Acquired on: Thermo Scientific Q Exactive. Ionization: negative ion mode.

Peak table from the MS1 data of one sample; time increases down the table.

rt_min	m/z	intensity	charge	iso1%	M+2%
13.09	115.921	3.8e5	-	-	-
13.09	167.044	3.4e5	-	-	-
13.09	299.025	2.6e5	-	-	-
13.09	99.926	2.6e5	-	-	-
13.09	406.002	2.3e5	-	-	-
13.09	566.124	2.1e5	-	-	-
13.09	146.059	1.9e5	-	-	-
13.09	320.056	1.8e5	-	-	-
13.12	227.065	6.5e5	-	-	-
13.12	132.868	4.4e5	-	-	-
13.12	157.014	4.1e5	-	-	-
13.12	189.052	3.0e5	-	-	-
13.12	156.028	2.8e5	-	-	-
13.12	134.865	2.4e5	-	-	-
13.15	613.141	1.2e6	1	24	-
13.15	568.058	9.2e5	1	25	-
13.15	87.009	7.8e5	-	-	-
13.15	587.030	3.6e5	-	-	-
13.15	570.065	3.5e5	-	-	-
13.15	145.006	2.7e5	-	-	-
13.15	141.071	2.4e5	-	-	-
13.15	432.559	2.3e5	2	41	-
13.17	354.062	1.5e6	1	11	-
13.17	252.486	4.6e5	-	-	-
13.17	505.979	3.6e5	1	13	-
13.17	329.031	3.5e5	-	-	-
13.17	135.040	2.7e5	-	-	-
13.17	77.015	1.9e5	-	-	-
13.20	131.046	3.4e5	-	-	-
13.20	378.098	3.3e5	-	-	-
13.20	343.091	1.9e5	-	-	-
13.23	179.038	7.8e5	-	-	-
13.23	610.114	3.6e5	1	19	-
13.23	248.072	2.5e5	-	-	-
13.23	140.963	2.5e5	-	-	-
13.23	261.073	1.9e5	-	-	-
13.26	194.906	1.3e6	-	-	-
13.26	146.966	9.1e5	-	-	-
13.26	186.038	5.7e5	-	-	-
13.26	247.971	3.4e5	-	-	-
13.26	235.954	3.2e5	-	-	-
13.26	236.953	3.0e5	-	-	-
13.26	278.001	2.3e5	-	-	-
13.26	78.959	2.0e5	-	-	-
13.26	195.906	2.0e5	-	-	-
13.29	218.006	1.9e5	-	-	-
13.29	104.069	1.9e5	-	-	-
13.31	338.067	1.1e6	1	10	-
13.31	300.049	3.1e5	-	-	-
13.34	171.006	9.6e5	1	8	15
13.34	323.029	9.2e5	1	9	-
13.34	333.060	8.6e5	-	-	-
13.34	289.010	7.5e5	-	-	-
13.34	585.048	6.7e5	-	-	-
13.34	78.959	6.2e5	-	-	-
13.34	213.949	2.4e5	-	-	-
13.34	244.113	2.4e5	-	-	-
13.34	582.037	2.3e5	-	-	-
13.34	236.031	2.2e5	-	-	-
13.34	292.020	2.0e5	-	-	-
13.34	313.974	2.0e5	-	-	-
13.37	535.085	7.3e5	2	45	-
13.37	205.035	5.7e5	1	8	-
13.37	296.052	5.1e5	-	-	-
13.37	169.985	3.7e5	-	-	-
13.37	166.975	2.2e5	-	-	-
13.40	131.083	1.5e6	1	6	-
13.40	110.985	1.1e6	-	-	-
13.40	540.053	5.9e5	1	19	-
13.40	103.040	3.5e5	-	-	-
13.40	125.900	2.3e5	-	-	-
13.40	237.084	2.0e5	-	-	-
13.43	75.009	1.2e6	-	-	-
13.43	318.096	4.5e5	-	-	-
13.46	287.100	2.3e5	-	-	-
13.46	275.078	2.2e5	-	-	-
13.48	445.053	1.3e6	1	11	4
13.48	275.125	8.0e5	1	11	-
13.48	402.995	3.7e5	-	-	-
13.48	117.929	3.0e5	-	-	-
13.48	187.109	2.2e5	-	-	-
13.51	639.105	1.5e6	2	51	-
13.51	273.002	1.2e6	1	7	-
13.51	640.104	9.8e5	2	53	-
13.51	158.939	7.9e5	-	-	-
13.51	689.047	6.7e5	1	32	47
13.51	335.025	6.7e5	2	33	-
13.51	633.127	6.4e5	1	25	-
13.51	668.564	6.0e5	1	40	-
13.51	667.566	5.3e5	-	-	-
13.51	306.068	3.2e5	-	-	-
13.51	344.020	2.9e5	2	25	-
13.51	650.096	2.2e5	-	-	-
13.51	322.045	1.9e5	-	-	-
13.54	425.081	1.3e6	1	15	8
13.54	742.069	1.2e6	1	29	6
13.54	481.001	7.3e5	1	14	38
13.54	543.017	1.9e5	-	-	-
13.57	174.992	9.0e5	-	-	-
13.57	201.026	6.4e5	1	12	14
13.57	259.023	4.4e5	-	-	-
13.57	541.021	3.7e5	-	-	-
13.57	132.982	3.2e5	-	-	-
13.57	362.051	3.0e5	-	-	-
13.57	586.527	2.6e5	-	-	-
13.57	293.486	2.5e5	-	-	-
13.60	265.043	9.8e5	-	-	-
13.60	252.491	3.3e5	-	-	-
13.60	527.971	2.9e5	-	-	-
13.60	587.979	2.5e5	-	-	-
13.60	263.475	2.2e5	-	-	-
13.60	262.033	2.1e5	-	-	-
13.60	466.107	2.0e5	-	-	-
13.62	194.030	1.4e6	-	-	-
13.62	111.009	7.9e5	-	-	-
13.62	765.042	3.5e5	1	27	53
13.62	125.900	2.3e5	-	-	-
13.62	442.017	2.3e5	-	-	-
13.65	239.017	7.0e5	-	-	-
13.65	482.961	6.7e5	1	10	-
13.65	187.996	5.2e5	-	-	-
13.65	184.986	2.9e5	-	-	-
13.65	709.122	2.8e5	-	-	-
13.65	523.999	2.4e5	-	-	-
13.65	209.030	2.0e5	-	-	-
13.71	97.006	1.4e6	-	-	-
13.71	277.033	1.1e6	1	12	-
13.71	96.932	5.8e5	-	-	-
13.71	254.959	5.3e5	-	-	-
13.71	78.986	2.3e5	-	-	-
13.73	158.925	1.5e6	-	-	-
13.73	195.033	7.9e5	-	-	-
13.73	78.982	7.6e5	-	-	-
13.73	603.966	5.8e5	1	14	-
13.73	78.937	5.6e5	-	-	-
13.73	194.862	4.2e5	-	-	-
13.73	88.988	3.4e5	-	-	-
13.73	177.010	3.2e5	-	-	-
13.73	178.884	3.2e5	-	-	-
13.73	404.054	2.3e5	-	-	-
13.73	278.950	2.0e5	-	-	-
13.73	98.956	1.9e5	-	-	-
13.73	293.082	1.9e5	-	-	-
13.76	198.918	8.0e5	-	-	-
13.76	512.823	7.8e5	-	-	-
13.76	197.895	6.5e5	1	12	-
13.76	586.854	5.1e5	-	-	-
13.76	97.974	5.0e5	-	-	-
13.76	334.880	4.9e5	-	-	-
13.76	134.943	4.6e5	-	-	-
13.76	414.846	4.6e5	-	-	-
13.76	610.800	3.1e5	-	-	-
13.76	140.977	2.2e5	-	-	-
13.76	398.886	2.0e5	-	-	-
13.79	412.883	1.6e6	-	-	-
13.79	488.877	1.3e6	-	-	-
13.79	132.946	1.1e6	-	-	-
13.79	78.981	7.6e5	-	-	-
13.79	159.965	7.2e5	-	-	-
13.79	510.859	6.1e5	-	-	-
13.79	198.983	3.3e5	-	-	-
13.79	608.837	2.9e5	-	-	-
13.79	549.103	2.6e5	-	-	-
13.82	451.126	8.3e5	-	-	-
13.82	413.171	6.6e5	-	-	-
13.82	353.149	5.0e5	-	-	-
13.82	195.036	4.6e5	-	-	-
13.82	176.860	3.2e5	-	-	-
13.82	177.013	1.9e5	-	-	-
13.85	78.936	7.5e5	-	-	-
13.85	294.872	2.0e5	-	-	-
13.88	96.933	1.3e6	-	-	-
13.88	521.983	2.3e5	-	-	-
13.88	125.900	2.0e5	-	-	-
13.91	175.947	2.1e5	-	-	-
13.93	74.025	9.1e5	-	-	-
13.93	96.932	5.2e5	-	-	-
13.99	211.001	2.9e5	-	-	-
13.99	98.967	1.9e5	-	-	-
14.02	237.989	4.2e5	-	-	-
14.02	423.030	3.4e5	1	16	-
14.14	97.007	4.0e5	-	-	-
14.23	134.895	5.6e5	-	-	-
14.23	96.934	5.1e5	-	-	-
14.26	96.939	1.6e6	-	-	-
14.36	475.990	2.4e5	-	-	-
14.40	101.024	4.4e5	1	8	-
14.40	122.985	3.7e5	-	-	-
14.42	378.013	6.6e5	1	6	-
14.42	362.039	2.3e5	-	-	-
14.42	425.146	2.1e5	-	-	-
14.45	244.059	6.6e5	-	-	-
14.45	324.083	2.5e5	-	-	-
14.48	74.025	5.9e5	-	-	-
14.48	218.036	3.0e5	-	-	-
14.48	98.967	2.2e5	-	-	-
14.48	96.938	2.0e5	-	-	-
14.48	242.202	2.0e5	-	-	-
14.48	241.962	2.0e5	-	-	-
14.51	97.000	1.5e6	-	-	-
